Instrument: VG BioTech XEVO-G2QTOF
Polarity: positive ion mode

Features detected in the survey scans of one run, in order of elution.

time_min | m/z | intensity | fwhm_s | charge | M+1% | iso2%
4.93 | 555.189 | 1.3e2 | 5 | - | - | -
4.93 | 169.121 | 1.2e2 | 5 | - | - | -
4.93 | 153.127 | 1.2e2 | 9 | - | - | -
4.94 | 111.019 | 4.5e2 | 7 | - | - | -
4.94 | 502.261 | 3.5e2 | 3 | - | - | -
4.94 | 629.183 | 3.0e2 | 3 | - | - | -
4.94 | 509.186 | 2.4e2 | 5 | - | - | -
4.94 | 169.974 | 2.3e2 | 6 | - | - | -
4.94 | 662.246 | 2.2e2 | 5 | - | - | -
4.94 | 528.194 | 1.7e2 | 5 | - | - | -
4.94 | 251.163 | 1.3e2 | 11 | - | - | -
4.96 | 158.000 | 4.5e2 | 5 | - | - | -
4.96 | 163.041 | 4.1e2 | 12 | - | - | -
4.96 | 519.184 | 3.2e2 | 5 | - | - | -
4.97 | 211.169 | 2.2e2 | 5 | - | - | -
4.97 | 350.150 | 2.1e2 | 5 | - | - | -
4.97 | 355.100 | 1.9e2 | 5 | - | - | -
4.97 | 224.166 | 1.5e2 | 14 | - | - | -
4.98 | 622.241 | 3.4e2 | 5 | - | - | -
4.98 | 130.965 | 3.0e2 | 6 | - | - | -
4.98 | 839.348 | 1.5e2 | 5 | - | - | -
4.98 | 514.224 | 1.5e2 | 2 | - | - | -
4.98 | 778.278 | 1.5e2 | 3 | - | - | -
4.98 | 207.136 | 1.4e2 | 4 | - | - | -
4.99 | 345.302 | 3.1e2 | 2 | - | - | -
4.99 | 717.309 | 2.4e2 | 2 | - | - | -
4.99 | 186.960 | 2.1e2 | 6 | - | - | -
4.99 | 525.365 | 1.9e2 | 4 | - | - | -
4.99 | 149.929 | 1.3e2 | 6 | - | - | -
5.00 | 169.977 | 2.2e2 | 11 | - | - | -
5.00 | 630.273 | 1.3e2 | 1 | - | - | -
5.00 | 171.147 | 1.3e2 | 3 | - | - | -
5.00 | 805.299 | 1.2e2 | 3 | - | - | -
5.00 | 545.178 | 2.4e2 | 2 | - | - | -
5.01 | 806.314 | 2.6e2 | 4 | - | - | -
5.01 | 606.279 | 1.6e2 | 3 | - | - | -
5.01 | 182.962 | 1.3e2 | 3 | - | - | -
5.01 | 612.265 | 1.2e2 | 1 | - | - | -
5.01 | 195.141 | 1.7e2 | 1 | - | - | -
5.01 | 186.951 | 1.5e2 | 6 | - | - | -
5.02 | 143.038 | 3.1e2 | 3 | - | - | -
5.02 | 648.283 | 2.9e2 | 2 | - | - | -
5.02 | 535.371 | 1.9e2 | 2 | - | - | -
5.02 | 416.349 | 1.9e2 | 1 | - | - | -
5.02 | 193.124 | 1.5e2 | 2 | - | - | -
5.02 | 188.958 | 1.4e2 | 5 | - | - | -
5.02 | 449.101 | 3.7e2 | 2 | - | - | -
5.02 | 110.020 | 3.3e2 | 1 | - | - | -
5.02 | 647.259 | 2.3e2 | 3 | - | - | -
5.02 | 565.172 | 2.1e2 | 3 | - | - | -
5.02 | 533.188 | 2.1e2 | 2 | - | - | -
5.02 | 171.154 | 1.6e2 | 2 | - | - | -
5.02 | 840.339 | 1.6e2 | 2 | - | - | -
5.02 | 629.168 | 1.5e2 | 3 | - | - | -
5.02 | 805.283 | 1.5e2 | 2 | - | - | -
5.03 | 577.168 | 1.4e2 | 1 | - | - | -
5.03 | 662.248 | 1.4e2 | 1 | - | - | -
5.03 | 237.151 | 1.3e2 | 7 | - | - | -
5.03 | 586.256 | 2.8e2 | 3 | - | - | -
5.03 | 659.378 | 1.5e2 | 3 | - | - | -
5.04 | 588.250 | 2.0e2 | 3 | - | - | -
5.04 | 321.241 | 1.5e2 | 6 | - | - | -
5.05 | 449.110 | 4.7e2 | 13 | - | - | -
5.05 | 307.263 | 3.2e2 | 8 | - | - | -
5.05 | 175.147 | 2.0e2 | 4 | - | - | -
5.05 | 729.179 | 1.9e2 | 6 | - | - | -
5.05 | 339.252 | 1.5e2 | 7 | - | - | -
5.05 | 157.124 | 1.3e2 | 10 | - | - | -
5.06 | 604.262 | 4.1e2 | 6 | - | - | -
5.06 | 547.209 | 4.0e2 | 5 | - | - | -
5.06 | 666.188 | 3.5e2 | 5 | - | - | -
5.06 | 610.148 | 2.4e2 | 10 | - | - | -
5.06 | 763.119 | 2.2e2 | 9 | 1 | 64 | -
5.06 | 546.216 | 1.8e2 | 7 | - | - | -
5.06 | 551.230 | 1.4e2 | 4 | - | - | -
5.06 | 761.129 | 1.2e2 | 13 | - | - | -
5.08 | 547.194 | 4.0e2 | 6 | - | - | -
5.08 | 749.298 | 2.9e2 | 5 | - | - | -
5.08 | 631.271 | 1.5e2 | 6 | - | - | -
5.11 | 581.214 | 1.5e2 | 8 | - | - | -
5.11 | 169.119 | 1.3e2 | 7 | - | - | -
5.13 | 595.179 | 4.2e2 | 7 | - | - | -
5.14 | 307.265 | 2.3e2 | 7 | - | - | -
5.14 | 1257.345 | 1.8e2 | 5 | - | - | -
5.14 | 497.230 | 1.2e2 | 10 | - | - | -
5.15 | 163.040 | 3.3e2 | 9 | - | - | -
5.15 | 685.403 | 2.5e2 | 5 | - | - | -
5.15 | 630.232 | 1.9e2 | 6 | - | - | -
5.15 | 343.282 | 1.5e2 | 8 | - | - | -
5.15 | 677.399 | 1.4e2 | 12 | - | - | -
5.15 | 99.079 | 1.2e2 | 6 | - | - | -
5.17 | 643.177 | 1.6e2 | 6 | - | - | -
5.19 | 663.119 | 3.1e2 | 7 | - | - | -
5.24 | 158.962 | 3.7e2 | 7 | - | - | -
5.24 | 1017.368 | 2.1e2 | 6 | - | - | -
5.25 | 130.009 | 2.1e2 | 8 | - | - | -
5.25 | 451.213 | 1.7e2 | 6 | - | - | -
5.25 | 147.929 | 1.6e2 | 10 | - | - | -
5.26 | 636.316 | 4.0e2 | 4 | - | - | -
5.26 | 627.183 | 2.0e2 | 8 | 1 | 38 | -
5.26 | 223.132 | 1.8e2 | 11 | - | - | -
5.28 | 612.166 | 3.9e2 | 11 | - | - | -
5.28 | 745.138 | 1.9e2 | 9 | - | - | -
5.28 | 110.018 | 1.5e2 | 9 | - | - | -
5.30 | 1120.345 | 3.6e2 | 8 | - | - | -
5.30 | 449.191 | 3.0e2 | 8 | - | - | -
5.30 | 818.253 | 2.7e2 | 10 | - | - | -
5.30 | 513.234 | 1.4e2 | 9 | - | - | -
5.32 | 466.189 | 4.2e2 | 9 | - | - | -
5.32 | 1140.372 | 2.9e2 | 6 | - | - | -
5.32 | 125.058 | 1.9e2 | 12 | - | - | -
5.32 | 181.122 | 1.7e2 | 10 | - | - | -
5.32 | 565.202 | 1.6e2 | 5 | - | - | -
5.32 | 211.169 | 1.4e2 | 20 | - | - | -
5.32 | 748.139 | 1.2e2 | 7 | - | - | -
5.34 | 163.038 | 3.4e2 | 12 | - | - | -
5.34 | 453.276 | 3.1e2 | 7 | - | - | -
5.34 | 611.215 | 2.9e2 | 5 | - | - | -
5.34 | 221.157 | 1.7e2 | 10 | - | - | -
5.38 | 454.268 | 2.5e2 | 5 | - | - | -
5.38 | 632.294 | 2.1e2 | 6 | - | - | -
5.38 | 745.125 | 1.8e2 | 6 | - | - | -
5.39 | 185.153 | 4.0e2 | 3 | - | - | -
5.39 | 167.142 | 2.6e2 | 3 | - | - | -
5.40 | 614.204 | 1.6e2 | 3 | - | - | -
5.40 | 791.388 | 1.3e2 | 5 | - | - | -
5.41 | 287.052 | 4.2e2 | 4 | - | - | -
5.41 | 442.266 | 3.2e2 | 2 | - | - | -
5.41 | 355.107 | 1.7e2 | 10 | - | - | -
5.41 | 396.698 | 1.6e2 | 2 | - | - | -
5.41 | 145.050 | 1.3e2 | 10 | - | - | -
5.41 | 111.020 | 4.3e2 | 6 | - | - | -
5.41 | 648.401 | 3.8e2 | 5 | - | - | -
5.41 | 547.200 | 3.3e2 | 3 | - | - | -
5.41 | 628.279 | 3.1e2 | 5 | - | - | -
5.41 | 549.206 | 2.7e2 | 9 | - | - | -
5.41 | 342.227 | 1.6e2 | 7 | - | - | -
5.41 | 620.275 | 1.2e2 | 3 | - | - | -
5.41 | 137.098 | 1.2e2 | 2 | - | - | -
5.42 | 595.190 | 2.2e2 | 17 | - | - | -
5.42 | 580.191 | 2.2e2 | 3 | - | - | -
5.42 | 621.187 | 1.8e2 | 2 | - | - | -
5.42 | 139.986 | 1.3e2 | 3 | - | - | -
5.42 | 483.227 | 1.2e2 | 6 | - | - | -
5.42 | 622.187 | 1.2e2 | 3 | - | - | -
5.42 | 149.932 | 1.2e2 | 17 | - | - | -
5.43 | 112.016 | 2.1e2 | 3 | - | - | -
5.43 | 481.224 | 1.6e2 | 4 | - | - | -
5.43 | 171.143 | 1.2e2 | 3 | - | - | -
5.44 | 396.199 | 2.5e2 | 8 | - | - | -
5.44 | 155.106 | 2.2e2 | 9 | - | - | -
5.44 | 583.221 | 2.2e2 | 14 | - | - | -
5.44 | 514.220 | 1.5e2 | 4 | - | - | -
5.45 | 512.230 | 2.9e2 | 2 | - | - | -
5.45 | 466.262 | 2.4e2 | 6 | - | - | -
5.45 | 581.202 | 2.4e2 | 15 | - | - | -
5.45 | 541.221 | 2.1e2 | 4 | - | - | -
5.45 | 580.206 | 1.9e2 | 6 | - | - | -
5.47 | 503.213 | 4.1e2 | 12 | - | - | -
5.47 | 188.957 | 1.2e2 | 9 | - | - | -
5.51 | 481.194 | 2.0e2 | 9 | - | - | -
5.51 | 736.154 | 1.8e2 | 7 | - | - | -
5.51 | 137.094 | 1.6e2 | 9 | - | - | -
5.51 | 547.181 | 1.6e2 | 12 | - | - | -
5.51 | 149.133 | 1.3e2 | 8 | - | - | -
5.53 | 586.236 | 3.4e2 | 9 | - | - | -
5.53 | 530.196 | 3.2e2 | 8 | - | - | -
5.53 | 109.103 | 1.9e2 | 7 | - | - | -
5.53 | 642.189 | 1.7e2 | 12 | - | - | -
5.56 | 764.129 | 4.0e2 | 7 | 1 | 61 | -
5.56 | 526.273 | 3.8e2 | 6 | - | - | -
5.56 | 207.134 | 2.0e2 | 15 | - | - | -
5.56 | 195.139 | 1.4e2 | 10 | - | - | -
5.56 | 588.243 | 1.2e2 | 9 | - | - | -
5.56 | 355.101 | 1.2e2 | 8 | - | - | -
5.56 | 467.237 | 1.2e2 | 7 | - | - | -
5.58 | 763.131 | 3.3e2 | 8 | - | - | -
5.58 | 147.117 | 1.3e2 | 8 | - | - | -
5.59 | 630.267 | 2.5e2 | 6 | - | - | -
5.59 | 153.126 | 2.0e2 | 6 | - | - | -
5.59 | 133.103 | 1.9e2 | 8 | - | - | -
5.59 | 277.216 | 1.8e2 | 4 | - | - | -
5.59 | 548.221 | 1.2e2 | 8 | - | - | -
5.60 | 465.190 | 4.1e2 | 3 | - | - | -
5.60 | 139.111 | 2.6e2 | 15 | - | - | -
5.60 | 183.135 | 1.8e2 | 5 | - | - | -
5.60 | 531.217 | 1.7e2 | 9 | - | - | -
5.60 | 191.140 | 1.4e2 | 10 | - | - | -
5.63 | 169.977 | 2.7e2 | 7 | - | - | -
5.64 | 528.201 | 4.5e2 | 2 | - | - | -
5.64 | 626.169 | 3.6e2 | 2 | - | - | -
5.64 | 529.208 | 2.9e2 | 3 | - | - | -
5.64 | 143.036 | 1.4e2 | 14 | - | - | -
5.64 | 169.086 | 1.5e2 | 3 | - | - | -
5.64 | 157.119 | 1.3e2 | 3 | - | - | -
5.65 | 1289.485 | 2.7e2 | 3 | 1 | 65 | -
5.65 | 607.141 | 1.9e2 | 2 | - | - | -
5.65 | 567.232 | 1.8e2 | 3 | - | - | -
5.65 | 171.995 | 1.7e2 | 5 | - | - | -
5.66 | 158.001 | 3.8e2 | 12 | - | - | -
